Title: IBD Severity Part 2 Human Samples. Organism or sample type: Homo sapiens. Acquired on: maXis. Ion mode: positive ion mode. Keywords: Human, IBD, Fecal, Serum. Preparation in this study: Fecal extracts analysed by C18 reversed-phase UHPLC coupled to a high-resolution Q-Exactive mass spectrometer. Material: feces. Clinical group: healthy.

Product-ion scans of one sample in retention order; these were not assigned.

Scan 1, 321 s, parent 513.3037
#mz  I
180.101  100
181.105  10
303.170  85
304.173  17
316.143  55
317.150  24
329.117  33
330.119  7
331.130  6
347.127  66
348.130  16
349.141  6
365.138  57
366.143  13
367.155  12
431.245  7
449.256  12
467.269  21

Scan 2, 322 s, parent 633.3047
#mz  I
180.101  23
224.066  10
329.117  38
335.136  21
347.128  76
348.135  13
359.129  11
365.139  70
366.144  15
367.152  10
387.129  14
452.188  18
506.200  16
508.211  44
509.212  19
512.210  11
617.283  11
631.281  100

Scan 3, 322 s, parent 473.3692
#mz  I
95.084  10
109.100  10
121.099  18
133.099  9
145.100  10
149.132  11
175.149  14
185.132  10
187.151  10
189.163  10
395.224  48
396.230  9
413.237  63
431.244  100
432.243  15
449.260  41
467.267  37
468.279  9

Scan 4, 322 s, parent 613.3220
#mz  I
180.102  18
202.084  10
281.165  2
303.171  34
304.174  6
313.152  100
314.156  16
315.164  4
325.152  65
326.155  9
468.249  5
490.230  12
491.237  3
508.214  3

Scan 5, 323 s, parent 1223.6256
#mz  I
303.168  17
357.282  14
508.212  15
593.331  9
615.315  41
616.328  13
631.282  100
631.789  19
632.282  58
633.289  37
637.298  86
638.298  21
659.279  9
933.486  9
965.431  9

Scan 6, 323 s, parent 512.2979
#mz  I
180.102  91
181.104  5
303.170  100
304.171  21
316.141  75
317.153  10
329.115  37
330.121  11
331.129  5
347.127  71
348.133  13
349.139  9
365.137  71
366.139  9
367.152  15
449.260  6
467.268  14
468.272  10

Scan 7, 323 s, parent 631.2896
#mz  I
180.101  27
303.167  13
329.117  50
330.123  24
347.127  100
348.131  19
359.124  11
365.137  96
366.142  19
367.156  7
377.139  12
401.134  5
452.185  29
506.196  27
508.212  63
509.212  16
510.219  7
524.201  8

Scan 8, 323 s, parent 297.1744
#mz  I
110.060  26
121.088  8
124.076  18
125.083  55
126.090  59
127.095  12
131.074  100
132.078  17
136.073  8
138.092  8
154.075  78
164.071  20
166.087  96
167.089  23
179.093  12
180.101  74
271.145  20
285.160  8

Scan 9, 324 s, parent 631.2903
#mz  I
180.102  21
303.176  12
329.118  56
330.120  12
341.120  11
347.129  92
348.131  16
349.148  9
359.123  11
365.139  100
366.142  23
367.151  17
452.185  29
454.201  12
506.191  31
508.210  57
509.214  27
510.228  10

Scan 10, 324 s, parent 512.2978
#mz  I
180.101  100
255.156  7
303.169  86
304.174  28
316.142  62
317.149  14
318.162  13
329.118  23
347.127  61
348.135  16
349.144  21
357.278  8
365.137  78
366.142  8
367.152  9
467.273  22
478.265  8
510.350  7

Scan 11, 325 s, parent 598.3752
#mz  I
124.075  2
180.102  100
181.104  15
182.107  3
303.170  15
304.173  7
305.182  7
470.261  3

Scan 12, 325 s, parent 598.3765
#mz  I
180.102  100
181.105  16
182.108  3
303.170  11
304.173  6
305.182  5
345.176  3
470.265  3

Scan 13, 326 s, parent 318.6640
#mz  I
120.082  7
124.076  8
134.101  5
138.092  7
162.096  5
166.085  5
180.102  100
181.104  17
196.063  3
204.033  11
206.050  13
222.043  23
223.049  3
224.059  12
240.055  27
242.067  5
258.061  4
307.125  4

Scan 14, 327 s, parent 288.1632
#mz  I
77.043  6
105.033  7
119.083  9
135.044  100
136.052  9
138.091  43
139.002  10
281.135  5

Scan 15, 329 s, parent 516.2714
#mz  I
429.231  21
430.236  8
431.252  3
445.229  3
447.240  41
448.240  7
449.256  5
463.292  3
465.252  100
466.256  27
467.262  9
481.284  2
484.265  3
493.238  4
494.251  4
497.218  2
513.280  2

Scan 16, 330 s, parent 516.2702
#mz  I
135.116  3
251.133  3
359.145  3
365.326  2
426.303  3
429.231  38
430.235  9
431.240  3
447.243  45
448.241  13
449.266  4
463.286  3
464.288  3
465.252  100
466.256  27
467.261  5
493.249  3
513.304  3

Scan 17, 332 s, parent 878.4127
#mz  I
308.126  100
309.129  21
310.130  2
326.137  17
327.135  2
593.265  5

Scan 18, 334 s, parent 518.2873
#mz  I
262.255  8
395.225  27
413.236  83
414.242  29
415.245  5
429.232  12
431.248  100
432.251  33
433.237  8
447.242  49
448.244  12
449.259  75
450.259  29
459.238  5
465.253  18
466.254  10
467.260  10
495.268  9

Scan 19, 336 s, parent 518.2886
#mz  I
395.225  18
413.237  64
414.239  21
429.231  21
430.234  6
431.246  100
432.252  36
447.242  58
448.246  11
449.257  67
450.260  25
451.260  6
465.252  21
466.255  6
467.267  43
468.266  8
477.260  6
495.262  8

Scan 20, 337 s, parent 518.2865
#mz  I
395.225  19
396.227  5
413.236  63
414.239  18
429.231  6
431.246  100
432.250  28
433.249  5
447.242  15
448.240  5
449.257  73
450.263  21
465.251  6
467.267  45
468.270  19
477.249  7
495.264  8
496.259  4

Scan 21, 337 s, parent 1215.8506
#mz  I
437.267  3
821.523  11
822.522  4
823.540  100
824.544  53
825.544  13
826.537  2
827.540  4
829.553  2
1215.840  10

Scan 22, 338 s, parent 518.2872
#mz  I
395.226  21
396.231  6
413.236  61
414.240  17
429.228  7
430.236  5
431.246  100
432.249  24
433.260  6
447.245  14
448.241  6
449.258  92
450.264  23
451.266  10
465.253  19
467.271  46
468.269  11
495.268  9

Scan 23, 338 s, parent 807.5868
#mz  I
413.266  72
414.270  28
415.281  100
416.284  31
417.289  3
431.283  3

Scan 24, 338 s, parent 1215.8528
#mz  I
320.181  4
357.280  5
435.237  4
819.514  25
820.515  22
821.526  100
822.528  52
823.530  60
824.543  24
825.539  29
826.544  7
827.543  19
828.553  10
1213.829  10
1215.836  7

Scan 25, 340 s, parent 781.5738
#mz  I
309.257  31
310.261  9
327.269  3
337.253  13
338.256  3
355.263  60
356.265  14
357.276  7
373.274  100
374.277  30
375.280  5
391.283  51
392.285  14

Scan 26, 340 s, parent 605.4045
#mz  I
309.252  4
355.266  8
357.277  11
373.275  15
374.271  4
391.287  9
392.242  8
392.741  6
401.252  43
401.754  15
402.259  6
410.257  100
410.759  51
411.263  5
411.757  4
415.852  3
595.210  3
605.397  43

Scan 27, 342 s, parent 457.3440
#mz  I
93.078  5
107.086  6
121.104  5
201.162  6
309.259  5
413.265  100
414.269  46
415.269  8
431.272  10
439.332  34
440.336  10
447.245  5

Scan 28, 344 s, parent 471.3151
#mz  I
82.946  6
211.104  7
353.253  5
373.184  5
411.251  17
412.252  6
413.231  7
417.236  6
427.215  30
428.215  13
433.237  15
445.223  66
446.232  23
447.236  15
451.254  6
463.232  10
471.309  100

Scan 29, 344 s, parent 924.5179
#mz  I
127.040  8
141.017  4
145.050  27
146.051  5
159.030  6
163.061  12
201.164  4
365.327  4
405.349  19
406.357  6
423.362  100
424.366  21
425.371  7
471.308  5
567.399  7
568.408  6
582.383  4
599.386  9

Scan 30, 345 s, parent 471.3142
#mz  I
177.131  4
353.959  3
409.203  3
424.335  4
427.222  8
428.219  8
429.245  5
445.227  21
446.233  10
463.232  4
465.262  4
469.305  7
471.309  100

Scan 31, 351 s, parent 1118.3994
#mz  I
497.359  29
498.363  6
515.387  2
644.008  100
645.017  17

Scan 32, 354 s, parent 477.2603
#mz  I
148.119  2
149.131  3
159.084  3
321.945  2
395.228  11
396.227  3
413.237  22
414.241  6
415.239  3
431.248  75
432.246  11
449.257  100
450.260  29
451.258  7
467.275  8
468.267  4
472.266  2

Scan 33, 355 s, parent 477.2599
#mz  I
188.917  3
395.231  11
396.231  7
413.239  21
414.240  7
431.247  62
432.249  15
433.253  8
435.258  3
449.257  100
450.261  31
451.266  4
467.268  15
468.266  5

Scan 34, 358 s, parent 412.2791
#mz  I
135.116  6
147.117  4
149.132  5
163.148  5
175.148  4
195.139  4
215.180  6
221.155  4
229.193  4
243.214  5
247.170  6
261.183  4
275.201  5
339.268  6
357.279  100
358.282  21
359.285  4
395.229  9

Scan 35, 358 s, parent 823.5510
#mz  I
357.280  21
415.285  10
427.237  9
431.256  100
432.265  9
437.265  27
449.260  37
467.269  32
468.269  10
609.879  10
610.388  8
618.381  15
618.886  8
627.393  51
627.886  45
628.399  20
628.898  10
757.526  8

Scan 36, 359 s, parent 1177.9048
#mz  I
339.268  2
357.279  75
358.282  19
359.285  2
375.289  38
376.292  9
393.300  7
767.583  10
768.586  5
785.593  100
786.596  51
787.599  14
788.604  2

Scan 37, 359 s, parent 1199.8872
#mz  I
413.266  4
415.282  66
416.285  16
417.289  3
433.293  10
434.296  2
608.420  3
608.922  3
807.575  100
808.578  49
809.582  14
810.584  2

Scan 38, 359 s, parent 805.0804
#mz  I
357.280  5
413.266  26
414.270  8
415.282  100
416.286  21
417.286  3
433.292  16
434.297  3
607.413  6
607.915  4
608.420  30
608.922  21
609.423  10
609.925  4

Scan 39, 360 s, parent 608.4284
#mz  I
339.267  4
357.279  100
358.282  26
359.284  4
402.263  4
403.267  7
410.258  3
411.262  8
411.768  4
412.272  10
412.772  4
421.278  5
431.247  4
447.239  3
449.256  7
467.268  4
599.414  4
599.916  4

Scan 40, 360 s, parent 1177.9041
#mz  I
339.268  3
357.279  88
358.282  22
359.286  3
373.274  3
375.290  44
376.292  12
393.300  7
394.303  2
767.581  11
768.584  5
783.577  9
784.581  5
785.593  100
786.596  51
787.600  15
788.604  3

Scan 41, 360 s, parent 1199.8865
#mz  I
413.266  42
414.270  12
415.282  74
416.286  19
417.286  3
433.292  12
434.296  3
608.418  3
608.919  2
805.559  11
806.563  6
807.575  100
808.578  50
809.579  15
810.583  2

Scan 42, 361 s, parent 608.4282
#mz  I
339.271  6
355.262  3
357.279  100
358.282  27
375.288  4
402.259  9
402.761  6
403.266  4
410.257  23
410.761  11
411.265  26
411.767  10
412.272  7
412.773  3
421.277  6
429.230  5
447.240  10
449.261  4

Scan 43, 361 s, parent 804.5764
#mz  I
357.280  6
410.259  2
411.265  3
413.266  100
414.270  24
415.282  71
416.285  13
433.292  11
434.296  2
607.411  10
607.913  8
608.419  14
608.920  12
609.421  5

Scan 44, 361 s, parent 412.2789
#mz  I
121.102  9
135.116  7
147.115  7
149.132  8
161.133  7
195.136  5
201.165  5
215.178  8
221.155  6
247.169  5
261.183  7
275.202  8
337.252  10
355.265  18
356.266  5
357.279  100
358.282  25
395.231  8

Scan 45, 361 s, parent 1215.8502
#mz  I
819.507  7
820.510  5
821.524  49
822.527  31
823.032  5
823.539  100
824.045  3
824.543  51
825.545  17
826.540  4
827.539  10
828.550  4
829.555  9
830.557  4

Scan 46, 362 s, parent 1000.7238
#mz  I
599.414  5
606.403  7
607.412  38
607.919  26
608.421  100
608.921  81
609.420  18
609.913  6
610.431  5
610.916  5
736.728  4
784.576  4
785.583  6
803.590  5
804.580  7
805.083  5
805.563  10
821.519  4

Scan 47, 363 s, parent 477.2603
#mz  I
95.086  5
327.153  5
395.224  20
413.237  56
414.241  18
415.281  13
416.288  12
429.227  18
431.246  100
432.250  23
435.250  7
439.263  7
447.239  19
449.259  45
450.260  21
465.249  5
467.268  21
474.330  11

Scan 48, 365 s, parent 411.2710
#mz  I
109.100  8
119.085  7
145.098  14
159.113  10
187.148  7
201.166  6
213.164  14
216.077  7
241.189  11
253.197  6
255.210  9
301.109  5
357.277  15
358.280  7
374.093  6
397.311  100

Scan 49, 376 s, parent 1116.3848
#mz  I
495.348  12
496.348  15
644.011  100
645.004  9
646.006  5

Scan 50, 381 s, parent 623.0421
#mz  I
269.935  6
289.940  6
292.926  5
331.953  13
333.950  5
351.962  8
393.969  22
413.976  10
415.971  16
455.989  20
457.985  9
475.992  18
477.989  32
478.994  5
540.007  100
541.012  8
558.015  33

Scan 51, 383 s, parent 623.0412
#mz  I
290.923  4
291.939  4
331.956  8
351.956  5
391.987  4
393.972  15
413.979  8
415.973  9
455.987  11
475.994  14
477.991  29
478.991  4
540.007  76
541.009  7
558.022  16
623.032  100

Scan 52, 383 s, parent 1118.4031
#mz  I
497.358  31
498.364  14
499.364  3
643.212  3
644.013  100
645.010  13
646.026  6
928.901  3

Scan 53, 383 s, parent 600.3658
#mz  I
497.354  4
541.329  3
559.331  26
560.345  7
577.341  100
578.346  38
579.353  8
595.350  41
596.360  13
597.355  7

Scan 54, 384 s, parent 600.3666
#mz  I
497.355  2
559.335  21
560.337  7
561.336  3
577.341  100
578.346  30
579.346  9
581.338  2
595.354  51
596.360  21
597.353  2
600.358  2

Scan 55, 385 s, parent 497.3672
#mz  I
95.088  7
107.084  12
109.100  11
121.101  13
135.117  7
171.121  6
175.147  6
177.164  6
203.177  7
215.177  7
219.177  6
245.184  8
263.199  8
381.313  9
439.357  8
440.362  7
457.364  9
497.361  100

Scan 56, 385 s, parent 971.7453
#mz  I
497.359  100
498.252  5
498.362  27
499.363  10
500.357  4
515.374  6

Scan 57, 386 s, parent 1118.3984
#mz  I
497.361  34
498.366  5
644.011  100
645.014  16
646.014  4

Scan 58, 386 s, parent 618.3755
#mz  I
140.068  13
311.948  8
351.958  10
353.954  8
373.965  7
393.968  13
415.970  19
455.985  7
457.986  12
475.994  14
477.988  41
497.371  9
540.007  100
541.011  9
558.015  48
577.340  17
578.340  10
595.348  6

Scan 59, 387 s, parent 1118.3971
#mz  I
497.361  22
498.365  6
516.388  2
644.010  100
645.013  11
646.011  4

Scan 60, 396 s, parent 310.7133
#mz  I
69.071  9
93.069  10
95.085  15
97.991  32
107.086  36
109.101  14
119.087  10
135.115  26
139.110  13
147.116  12
159.115  10
161.129  12
175.148  12
211.141  15
215.179  9
231.158  60
240.164  100
249.169  19

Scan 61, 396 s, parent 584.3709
#mz  I
522.136  4
543.337  22
544.289  4
544.340  4
545.371  4
559.024  4
561.346  100
562.348  29
563.354  6
579.355  40
580.358  13

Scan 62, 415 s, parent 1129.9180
#mz  I
341.284  8
359.294  100
360.298  26
361.301  3
717.583  2
735.593  5
736.593  3
753.603  10
754.608  5

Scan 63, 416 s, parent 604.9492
#mz  I
123.118  5
135.117  5
163.149  4
177.162  6
195.135  4
209.157  4
249.186  5
263.202  4
341.285  7
357.278  13
358.282  5
359.294  100
360.299  27
361.302  4
397.244  7
415.249  14
433.263  18
451.270  9

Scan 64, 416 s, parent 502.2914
#mz  I
397.240  28
398.243  10
415.252  56
416.255  14
417.258  2
433.261  68
434.266  21
435.270  2
451.273  100
452.277  27
453.279  5
469.288  3

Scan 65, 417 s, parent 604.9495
#mz  I
149.129  8
163.152  6
177.164  6
195.136  9
235.170  8
237.181  6
245.224  7
263.201  10
285.135  5
341.286  10
357.281  20
359.296  100
360.301  25
397.238  7
415.255  13
433.264  7
451.273  7
557.407  8

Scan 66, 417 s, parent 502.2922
#mz  I
397.241  25
398.242  6
415.252  54
416.256  14
417.271  4
433.264  70
434.264  21
435.267  2
437.252  2
451.273  100
452.277  31
453.272  6
455.270  2
469.285  4
499.393  2

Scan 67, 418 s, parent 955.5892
#mz  I
359.292  5
425.265  4
639.995  3
741.304  3
955.578  100

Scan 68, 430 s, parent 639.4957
#mz  I
321.228  7
339.221  66
340.220  9
345.244  4
357.234  100
358.237  26
375.243  39
376.246  10
509.176  4
639.490  27

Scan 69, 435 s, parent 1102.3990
#mz  I
481.369  25
482.377  4
483.379  3
644.010  100
645.010  11

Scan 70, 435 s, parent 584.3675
#mz  I
248.172  5
462.261  6
481.376  6
483.123  4
543.337  30
544.338  5
561.347  100
562.352  31
563.354  14
579.355  42
580.360  15

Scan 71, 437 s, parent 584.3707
#mz  I
543.336  23
544.340  9
545.354  2
561.346  100
562.350  43
563.350  5
579.357  38
580.359  16
581.371  3

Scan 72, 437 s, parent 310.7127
#mz  I
93.068  7
97.990  19
107.085  11
121.099  7
123.117  9
135.115  8
149.131  7
161.134  10
175.150  9
205.143  9
211.142  7
215.181  8
222.152  17
231.157  75
240.163  100
241.165  9
249.170  34
258.174  6

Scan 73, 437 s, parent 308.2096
#mz  I
93.068  6
97.993  7
107.085  16
109.100  8
121.101  8
133.100  7
135.117  16
145.099  6
149.131  7
161.134  10
201.165  7
211.143  8
215.178  7
222.153  7
231.158  55
240.163  100
249.167  28
258.175  7

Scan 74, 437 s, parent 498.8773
#mz  I
217.194  14
219.175  9
221.187  11
233.192  9
423.361  24
424.371  11
441.373  21
469.352  10
478.361  9
478.861  8
479.328  18
487.363  100
487.866  57
488.362  39
496.370  47
496.870  40
497.327  17
497.369  21
